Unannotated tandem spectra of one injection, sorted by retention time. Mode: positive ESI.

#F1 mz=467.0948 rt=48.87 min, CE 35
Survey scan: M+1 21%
strong (>30%): 423.0898
medium (5-30%): 285.2045 287.1206 304.1975 305.2782 316.2015 317.2522 381.1928 382.2162 406.3264 438.4641 449.2799
weak (<5%): 286.2776 300.1890 301.2210 313.3249 407.3833 424.2946

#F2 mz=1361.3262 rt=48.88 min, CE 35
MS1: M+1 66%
strong (>30%): 719.4637 1020.5986 1096.4973 1332.8545

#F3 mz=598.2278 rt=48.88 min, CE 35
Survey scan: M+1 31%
strong (>30%): 416.2314 434.2270
medium (5-30%): 252.1941 270.1391 452.2503
weak (<5%): 210.0434 288.1630 408.2288 455.2238 554.4377

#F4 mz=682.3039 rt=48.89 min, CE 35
strong (>30%): 301.1276 302.1375 550.1542
medium (5-30%): 286.1119 287.1615 464.2228 506.1701 549.1746 596.2031 649.3530
weak (<5%): 258.1555 434.2945 463.1770 505.1546 524.2554 595.1672 631.1733 650.4319

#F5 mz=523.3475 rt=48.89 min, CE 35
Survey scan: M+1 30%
strong (>30%): 491.3801
medium (5-30%): 337.1586 338.2870 358.2404 369.2785 370.1770 490.6855
weak (<5%): 203.9789 205.0733 310.3016 373.1783 374.0548 447.4593 450.2876 463.3900 477.4070 493.0952 505.3267

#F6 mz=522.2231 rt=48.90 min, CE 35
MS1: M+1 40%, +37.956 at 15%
strong (>30%): 490.2368
medium (5-30%): 337.1869 369.2523
weak (<5%): 204.0992 341.2260 357.2703 373.1415 462.3049 472.2628 494.2543 504.3442

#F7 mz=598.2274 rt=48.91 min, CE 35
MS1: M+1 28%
strong (>30%): 416.2263 434.2445
medium (5-30%): 252.0910 270.2422 452.3395
weak (<5%): 192.1677 210.0492 288.1857 408.2943 455.2290 554.4016

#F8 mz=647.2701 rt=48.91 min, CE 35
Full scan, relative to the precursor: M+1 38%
strong (>30%): 401.1795 464.3488 490.2816 629.2508
medium (5-30%): 299.1373 315.2051 337.2422 446.3364 476.2544 482.2225 499.2820 508.0608 583.4268 602.4737 603.3969 611.3409
weak (<5%): 383.1849 601.8598

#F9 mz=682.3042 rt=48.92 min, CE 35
strong (>30%): 301.1538 302.0920 549.3253 550.1777
medium (5-30%): 286.1181 287.2002 596.2269 649.2945 650.3069
weak (<5%): 258.1243 434.1944 463.2103 464.2521 505.2732 506.2363 524.3123 532.2027 595.1587

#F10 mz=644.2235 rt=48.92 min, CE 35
strong (>30%): 435.1937 599.1961
medium (5-30%): 252.1279 434.2141 479.2259 600.2689
weak (<5%): 204.0924 234.1225 253.2730 271.2123 296.0328 416.1569 417.2014 436.1718 461.3254 478.1726 480.1965 611.3893

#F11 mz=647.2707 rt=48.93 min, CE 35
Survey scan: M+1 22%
strong (>30%): 401.2632 464.2709 490.3563 629.2297
medium (5-30%): 262.1443 299.1140 315.2345 337.2025 446.3404 476.2731 482.2591 508.1214 602.3520 603.2674 611.2938
weak (<5%): 494.3376 585.0823 587.3975

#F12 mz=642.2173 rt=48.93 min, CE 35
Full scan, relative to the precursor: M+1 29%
strong (>30%): 435.2471 599.1833
medium (5-30%): 252.1660 434.2225 479.2344 600.3107
weak (<5%): 204.0836 234.1721 235.2305 253.1258 417.3079 418.2673 436.2324 461.1411 478.2281 480.2473 497.3384 611.3725

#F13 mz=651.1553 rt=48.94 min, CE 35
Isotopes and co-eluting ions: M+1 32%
strong (>30%): 271.1035 519.1643
medium (5-30%): 272.0856 433.1160 520.1791 565.0822
weak (<5%): 313.2211 403.1477 475.1979 501.1335 566.2186 633.2127

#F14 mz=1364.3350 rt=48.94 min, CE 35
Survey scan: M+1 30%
strong (>30%): 660.6136 1277.4971 1332.0016

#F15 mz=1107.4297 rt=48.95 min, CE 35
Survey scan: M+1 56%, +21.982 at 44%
strong (>30%): 685.6989 747.2952 852.7429 931.5588 935.4269 974.2103 991.8600 1063.7441
medium (5-30%): 760.4066 765.7119

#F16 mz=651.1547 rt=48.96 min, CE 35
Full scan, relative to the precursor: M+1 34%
strong (>30%): 271.0861 519.1456
medium (5-30%): 433.1951 565.2230
weak (<5%): 313.1971 403.0710 475.1520 501.2311

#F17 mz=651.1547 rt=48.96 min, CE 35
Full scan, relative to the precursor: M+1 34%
strong (>30%): 271.0961 519.1413
medium (5-30%): 272.1007 520.1469 565.1761
weak (<5%): 313.0992 403.1982 433.0923 434.1960 475.1639 501.2644 566.2850 633.3383

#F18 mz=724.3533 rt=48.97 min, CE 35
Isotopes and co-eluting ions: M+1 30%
strong (>30%): 271.0603 272.0074 476.3455 520.2187
medium (5-30%): 263.3026 297.2974 361.1940 367.9536 422.5180 501.7787 562.6046 571.4626 602.7288 660.5416 674.4686 679.1999 689.0629 704.0676

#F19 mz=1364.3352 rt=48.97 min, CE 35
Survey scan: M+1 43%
strong (>30%): 789.3510 1300.1477 1304.7848 1331.4252
medium (5-30%): 685.6727 689.1959

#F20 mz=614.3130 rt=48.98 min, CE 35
strong (>30%): 448.3391 449.4153 450.1654 595.3310 596.3631
medium (5-30%): 267.0808 299.9818 381.3995 432.4155 447.2910 455.5318 476.4821 541.4187 542.1520 570.6026 577.6196 583.5289 587.7737

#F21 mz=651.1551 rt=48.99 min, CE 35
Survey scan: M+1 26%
strong (>30%): 271.0937 519.1738
medium (5-30%): 433.1954 565.2369
weak (<5%): 313.1774 403.1943 475.2695 501.1669 633.2258

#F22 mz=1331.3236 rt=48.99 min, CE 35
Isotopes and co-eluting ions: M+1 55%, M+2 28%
strong (>30%): 1314.0721
medium (5-30%): 999.9847 1298.3805
weak (<5%): 447.2885 651.4384 666.5165 1211.1257

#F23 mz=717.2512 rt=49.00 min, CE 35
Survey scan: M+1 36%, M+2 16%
strong (>30%): 685.3508
weak (<5%): 560.3159 625.2336 641.4106 657.2190

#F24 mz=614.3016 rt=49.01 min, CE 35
strong (>30%): 570.2635 585.4865 595.4355 596.3916
medium (5-30%): 317.8745 348.2056 432.1093 434.3054 459.2637 460.2179 474.3099 541.4226 552.3362 566.4557 577.9157 581.6293 582.3715 586.2427

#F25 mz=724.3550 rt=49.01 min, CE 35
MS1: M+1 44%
strong (>30%): 271.1858 423.4226 476.3323 520.3396 569.8631 679.2704 706.4177
medium (5-30%): 359.3540 519.2858 560.2348 562.5089 603.3115 679.9126 692.2487 705.4204

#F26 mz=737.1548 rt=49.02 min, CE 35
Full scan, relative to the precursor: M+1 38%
strong (>30%): 271.0955 519.1641
medium (5-30%): 651.3133
weak (<5%): 402.9583 427.4621 434.9865 475.1318 488.9875 500.2599 548.1596 561.2372 579.2963 580.3592 603.3693 674.1372 705.1234 719.2759 719.9126

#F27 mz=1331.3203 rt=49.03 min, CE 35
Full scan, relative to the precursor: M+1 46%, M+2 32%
strong (>30%): 1146.5049 1157.0280 1312.7344 1315.6785
medium (5-30%): 844.4779 1075.8661 1314.4875

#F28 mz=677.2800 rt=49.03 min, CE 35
strong (>30%): 627.1115 659.0989
medium (5-30%): 256.8707 294.1692 445.3803 520.4459 522.1776 528.5576 564.4617 589.2782 613.5090 632.3530 633.3497 645.2239 649.6424 659.8211
weak (<5%): 471.2670 590.3889

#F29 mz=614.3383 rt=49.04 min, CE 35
strong (>30%): 596.3467 597.5662
medium (5-30%): 326.1086 402.0886 405.1325 420.4168 431.3353 448.2503 450.3282 492.4689 542.1668 554.5616 570.3987 578.4518 584.3821 586.2387 587.3438 595.2141

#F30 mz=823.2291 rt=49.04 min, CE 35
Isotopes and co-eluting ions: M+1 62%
strong (>30%): 271.1359 519.2481 805.2795
medium (5-30%): 557.4723 602.5292 804.4899
weak (<5%): 271.9571 295.1820 348.9414 403.3735 433.2329 435.3254 520.1967 521.2954 535.3688 575.4187 650.9453 660.3035

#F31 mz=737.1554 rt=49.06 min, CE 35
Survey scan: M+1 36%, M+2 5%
strong (>30%): 271.0714 519.1753
medium (5-30%): 433.1277 489.2761 651.1190
weak (<5%): 313.1028 475.2221 501.1976 693.2017 718.5622 719.3143

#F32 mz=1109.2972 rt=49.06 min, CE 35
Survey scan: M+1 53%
strong (>30%): 314.2490 665.4807 776.1277 899.8705 928.6188 929.7668 976.1398 1033.0204
medium (5-30%): 747.4028 876.1700 893.7148 1054.5992

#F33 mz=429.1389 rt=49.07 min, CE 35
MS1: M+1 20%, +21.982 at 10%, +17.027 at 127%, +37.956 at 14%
strong (>30%): 181.0947 205.1342 247.1069 289.1336 393.3275 410.4103 411.2600
medium (5-30%): 258.8799 264.2175 307.2092 341.0204 369.2109 374.7284 385.1171 398.4679 400.3297 401.3313 402.4738

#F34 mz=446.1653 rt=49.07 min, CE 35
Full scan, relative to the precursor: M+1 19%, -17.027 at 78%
strong (>30%): 180.9977 205.1115
medium (5-30%): 149.0184 153.0381 247.0718 266.0277 289.1044 375.1539 393.1411 428.9732
weak (<5%): 173.1039 189.0109 223.0926 231.0039 248.1175 271.0413 411.1854 428.3528

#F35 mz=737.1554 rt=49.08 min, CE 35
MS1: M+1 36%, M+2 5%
strong (>30%): 271.0852 519.1605
medium (5-30%): 272.1696 433.1368 489.1882 520.2217 651.1247
weak (<5%): 313.0814 413.1038 431.1321 475.1119 490.2705 501.1678 652.1041 693.2660 719.1776 720.2349

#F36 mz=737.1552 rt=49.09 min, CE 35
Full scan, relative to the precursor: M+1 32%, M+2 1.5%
strong (>30%): 271.0843 519.1712
medium (5-30%): 272.0700 433.0875 489.2035 520.2567 651.2060
weak (<5%): 431.1621 475.1084 490.3522 652.2585 693.2816 719.2134 720.1990

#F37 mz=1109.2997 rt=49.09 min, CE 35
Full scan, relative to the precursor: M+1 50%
strong (>30%): 549.1342 586.2454 797.9201 918.4658 1047.6011 1064.5851 1091.8906
medium (5-30%): 369.2224 947.5527 1059.0067 1090.4104 1091.0773

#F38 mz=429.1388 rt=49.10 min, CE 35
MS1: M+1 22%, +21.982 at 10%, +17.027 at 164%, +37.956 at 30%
strong (>30%): 181.0880 205.1302 247.1561 392.9693 410.1965 411.1667
medium (5-30%): 153.1257 166.0887 248.8765 264.0920 271.2303 278.9775 289.1230 294.9243 307.1478 385.3097 386.2569 401.4003

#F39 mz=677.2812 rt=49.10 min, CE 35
strong (>30%): 659.2535
medium (5-30%): 514.6250 522.2459 530.3884 538.2707 615.5743 641.1308 645.2833 653.9865
weak (<5%): 301.3316 358.0745 420.2191 512.2299 519.5444 520.4204 524.7046 583.3943 627.4758

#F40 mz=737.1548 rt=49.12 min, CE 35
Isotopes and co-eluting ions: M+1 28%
strong (>30%): 271.1389 272.1112 520.1683
medium (5-30%): 273.1003 490.3186 519.1695 521.2183 652.2073 653.1855 720.1776
weak (<5%): 432.2140 433.1653 434.0977 475.1457 476.2039 489.2777 651.4803 694.1772

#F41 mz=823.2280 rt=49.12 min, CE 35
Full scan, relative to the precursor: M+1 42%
strong (>30%): 271.0811 519.1367 805.2096
medium (5-30%): 433.1447
weak (<5%): 313.2714 381.3833 475.0959 501.0641 520.1022 556.9979 561.2676 575.1684 593.0634 646.4531 651.2275 765.4087 778.3507 791.3301

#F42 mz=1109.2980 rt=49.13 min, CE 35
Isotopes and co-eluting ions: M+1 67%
strong (>30%): 540.3112 647.2106 785.8809 825.5563 943.0845 944.0276
medium (5-30%): 461.3466 707.6522 729.2328 801.3232 868.5597 925.2430 1074.0928

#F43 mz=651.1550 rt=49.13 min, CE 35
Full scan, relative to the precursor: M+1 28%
strong (>30%): 271.0726 272.0517 520.1853
medium (5-30%): 273.0764 434.1277 476.2332 519.1718 521.2314 566.2405
weak (<5%): 404.2592 433.1417 435.2480 475.3096 502.0184 565.1414 567.1295 608.2526 634.2552

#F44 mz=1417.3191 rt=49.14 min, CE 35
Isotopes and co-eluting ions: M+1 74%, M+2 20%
strong (>30%): 655.2158 735.3513 859.7764 893.4178 1036.0820 1284.1243 1329.5745 1346.5643 1372.0620
medium (5-30%): 661.0510 738.3650 878.0029 904.5393 1035.2434 1180.5244 1236.5138 1327.9957

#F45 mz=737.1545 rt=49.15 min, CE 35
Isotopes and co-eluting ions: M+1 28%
strong (>30%): 271.0869 272.0614 519.1746 520.1721
medium (5-30%): 273.0687 490.2557 521.2838 652.2189 653.2162 720.1406
weak (<5%): 433.1115 434.1161 476.2060 489.1748 502.1993 651.2796 694.4217 721.2547

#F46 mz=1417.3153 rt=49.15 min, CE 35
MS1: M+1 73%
strong (>30%): 730.4851 852.3049 855.4418 1083.5160 1330.3958
medium (5-30%): 1086.0220

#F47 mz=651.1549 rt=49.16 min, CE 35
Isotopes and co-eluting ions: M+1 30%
strong (>30%): 271.0827 272.0985 520.1804
medium (5-30%): 273.1022 519.2513 521.2565 566.2362
weak (<5%): 403.2391 404.2853 433.2045 434.1929 435.0841 475.3488 476.2571 567.3655 608.2964 634.2296 635.3334

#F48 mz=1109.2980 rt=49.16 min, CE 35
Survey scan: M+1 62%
strong (>30%): 1081.4701
medium (5-30%): 403.1446 477.3845 567.4402 900.3082 917.8982 947.4708 991.5198 1024.6835 1063.3521 1065.6156 1091.3643
weak (<5%): 686.1795 772.4458 851.4126 971.4868 1000.3135 1041.6216

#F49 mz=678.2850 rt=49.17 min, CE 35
strong (>30%): 660.4727
medium (5-30%): 363.3107 385.4009 487.3622 522.2623 592.3911 602.3803 606.4574 609.5449 614.9109 617.1100 623.5057 634.6175 645.7955 647.3237
weak (<5%): 413.2740 427.0555 505.3530

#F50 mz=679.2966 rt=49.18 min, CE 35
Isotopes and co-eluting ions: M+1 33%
strong (>30%): 647.3277
medium (5-30%): 464.2902 490.3098 508.2087 522.2109 611.2225 629.3151 643.3606
weak (<5%): 299.2861 315.2176 337.2266 401.2063 433.1823 514.2006 587.3510 603.3073 619.3228 661.3051

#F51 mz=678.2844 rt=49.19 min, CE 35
strong (>30%): 287.1176 397.2831 455.8730 484.9096 539.4348 634.6404 645.7191 659.4772
medium (5-30%): 443.2034 448.4659 516.5521 521.0927 555.4786 560.3477 618.7109 642.6281 650.5728

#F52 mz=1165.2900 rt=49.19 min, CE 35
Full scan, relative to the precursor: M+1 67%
strong (>30%): 343.0504 891.4177 895.6398 912.5288 1088.7500 1120.4517 1121.2947 1141.1855 1143.3220 1144.6152 1146.6235
medium (5-30%): 590.7546 631.3212 737.1938 1053.6799 1076.1716 1077.3329 1122.2725

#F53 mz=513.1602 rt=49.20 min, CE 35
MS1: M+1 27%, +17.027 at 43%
strong (>30%): 336.1703 345.3399 427.3150 469.3757 480.3012 493.8969 494.4970 495.3602
medium (5-30%): 308.2280 360.6969 378.2889 409.2343 415.4437 423.2533 432.3997 467.9139 477.7197 483.5519

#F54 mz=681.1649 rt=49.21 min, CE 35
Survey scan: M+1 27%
strong (>30%): 301.1069 549.1232
medium (5-30%): 286.1193 648.2272
weak (<5%): 258.2039 343.3861 433.1895 463.0917 505.1997 523.3399 531.2272 595.1893 649.4072

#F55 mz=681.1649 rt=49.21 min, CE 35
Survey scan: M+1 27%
strong (>30%): 301.1083 549.1495
medium (5-30%): 286.0706 302.1501 550.1539
weak (<5%): 258.1648 287.1727 343.1534 433.2116 463.0730 464.2261 505.1917 506.1440 531.2481 595.1571 596.2207 649.3488 663.1473

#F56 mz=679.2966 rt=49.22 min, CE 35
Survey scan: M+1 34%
strong (>30%): 647.2963
medium (5-30%): 401.2709 464.3473 490.2781 508.1766 522.1821 611.4363 629.2698 643.2902 661.3129
weak (<5%): 315.1498 337.2073 433.0769 514.2797 587.4006 603.3615 619.2429 660.2370

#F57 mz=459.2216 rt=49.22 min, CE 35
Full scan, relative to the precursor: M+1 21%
strong (>30%): 193.0197 211.0562
medium (5-30%): 135.1382 175.1026 423.1067 440.4384 441.1591
weak (<5%): 133.0181 186.9045 231.0898 249.0932 379.1498 397.0184 405.1488

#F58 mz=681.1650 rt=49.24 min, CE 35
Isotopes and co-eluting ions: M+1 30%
strong (>30%): 301.1270 549.1635
medium (5-30%): 286.1032 302.1710 550.1766 595.1434
weak (<5%): 258.2203 287.2167 433.2009 463.1529 464.2532 505.0861 531.2734 596.2060 649.3511

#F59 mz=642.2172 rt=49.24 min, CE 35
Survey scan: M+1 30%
strong (>30%): 434.2133 598.2266
medium (5-30%): 234.0953 252.1570 416.1430 478.2919
weak (<5%): 204.0357 270.1933 296.1453 314.1887 398.2608 460.3423 496.3580

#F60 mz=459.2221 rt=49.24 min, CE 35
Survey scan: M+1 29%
strong (>30%): 193.0166 211.1528
medium (5-30%): 135.0685 175.1532 423.1948 441.2540
weak (<5%): 133.1041 151.1528 186.9738 230.9764 249.0107 379.2555 440.4737

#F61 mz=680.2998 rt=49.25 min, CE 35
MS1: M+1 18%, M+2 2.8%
strong (>30%): 522.2391 647.2949 648.3216
medium (5-30%): 401.2307 464.3333 465.3369 490.3257 491.4008 508.1855 509.4247 523.2806 629.2435 630.3760 643.3151
weak (<5%): 603.3076 612.3974 619.2510 661.2333

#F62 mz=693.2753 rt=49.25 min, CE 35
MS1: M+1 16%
strong (>30%): 536.1841 661.3272
medium (5-30%): 478.3395 504.2475 522.1752 601.3745 633.2233 643.2114 657.2957 675.2454
weak (<5%): 271.1158 319.2606 337.2543 401.2619 475.1506 531.1874 617.3248 674.5380

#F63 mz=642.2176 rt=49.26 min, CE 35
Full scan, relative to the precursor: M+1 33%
strong (>30%): 434.1957 598.1932
medium (5-30%): 252.1891 416.2375 478.2056
weak (<5%): 204.1247 234.2321 270.1264 296.1893 398.1833 460.3094 496.2304 624.3130

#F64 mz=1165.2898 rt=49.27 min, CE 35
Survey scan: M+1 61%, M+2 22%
strong (>30%): 447.8099 480.3623 706.1979 735.2999 822.4824 867.2726 913.7056 984.5891 1146.4652
medium (5-30%): 457.9678 543.9354 578.6783 734.1706 736.0148 894.6816 1069.3477 1106.5336 1129.8387

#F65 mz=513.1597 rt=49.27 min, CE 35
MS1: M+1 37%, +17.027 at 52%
strong (>30%): 427.2353 468.8120 469.4374 480.3355 481.2554 494.4457 495.4129
medium (5-30%): 173.0775 333.2198 345.3029 351.2716 381.3101 415.0856 436.3949 450.0367 467.9909 496.2802 498.4279

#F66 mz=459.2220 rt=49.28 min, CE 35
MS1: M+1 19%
strong (>30%): 193.0698 211.0522
medium (5-30%): 135.0003 175.0398 189.1034 194.0236 212.0795 313.1849 423.1233 424.2026 441.2116 442.1916
weak (<5%): 133.0124 136.1310 176.0624 187.0101 230.8625 328.4065

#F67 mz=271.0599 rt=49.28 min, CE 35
strong (>30%): 144.9126 152.9516 203.0801
medium (5-30%): 109.1020 119.0349 126.8641 154.0430 211.1895 225.1951 225.9316 229.0199 243.1046 264.8764
weak (<5%): 96.9918 120.9735 163.0959 184.9660 215.0810

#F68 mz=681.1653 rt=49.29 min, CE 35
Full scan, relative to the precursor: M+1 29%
strong (>30%): 301.1002 302.1404 550.2214 551.1981
medium (5-30%): 286.1312 287.1386 303.1898 464.2571 506.1752 549.3492 596.2217
weak (<5%): 258.1192 288.2336 434.1773 463.3220 532.0916 597.2452 650.3939

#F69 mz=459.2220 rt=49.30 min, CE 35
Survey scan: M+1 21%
strong (>30%): 193.1148 211.0814 212.0628
medium (5-30%): 135.0587 136.1154 175.0461 176.1935 189.0396 194.1861 313.2567 331.2093 416.2304 423.1206 424.1295 441.1516 442.1740
weak (<5%): 132.9368 326.1623

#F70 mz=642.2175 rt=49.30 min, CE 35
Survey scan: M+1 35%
strong (>30%): 434.2158 598.2104 599.2191
medium (5-30%): 252.1017 416.1803 435.3200 478.2374
weak (<5%): 204.0636 234.1613 253.2462 270.1293 296.2503 398.2233 417.2220 460.2750 479.2876 496.4268 576.5450

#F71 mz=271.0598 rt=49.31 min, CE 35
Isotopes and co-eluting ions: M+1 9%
strong (>30%): 145.0048 153.0612 203.0643 225.1154 228.9968 253.1678
medium (5-30%): 118.9763 121.0134 126.8496 171.0753 186.9839 207.0594 211.1062 229.9098 239.0642 243.0583
weak (<5%): 163.1321 201.1145

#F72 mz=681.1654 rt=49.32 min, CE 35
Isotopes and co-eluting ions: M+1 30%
strong (>30%): 301.0934 302.1194 550.1981
medium (5-30%): 286.0797 287.1085 303.1489 549.3410 551.2598 596.1059 597.2144
weak (<5%): 258.0620 259.0653 288.2486 434.2516 463.1125 464.1859 506.2262 507.3409

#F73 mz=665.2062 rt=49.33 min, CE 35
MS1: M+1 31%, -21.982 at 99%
strong (>30%): 271.1247 433.1834 646.9586 647.6201
medium (5-30%): 276.2922 307.0182 448.4940 469.7174 485.4091 498.4111 503.1556 509.2851 519.0591 581.1873 602.4713 620.4264 628.3548 632.5804

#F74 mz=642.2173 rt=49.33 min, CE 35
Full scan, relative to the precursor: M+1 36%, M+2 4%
strong (>30%): 434.2093 598.2247 599.2422
medium (5-30%): 252.1639 416.2893 435.1503 478.2198
weak (<5%): 204.1055 229.1008 234.1893 253.2021 270.1722 296.1688 398.3058 460.2449 479.1486 496.3007 624.4122

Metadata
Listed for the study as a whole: Petroselinum crispum, blank sample
Mass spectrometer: LTQ-FT (Thermo Fisher Scientific)
This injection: tissue: shoot; cultivar: Paramount; organism: Petroselinum crispum
Project: LC-MS analysis of parsley
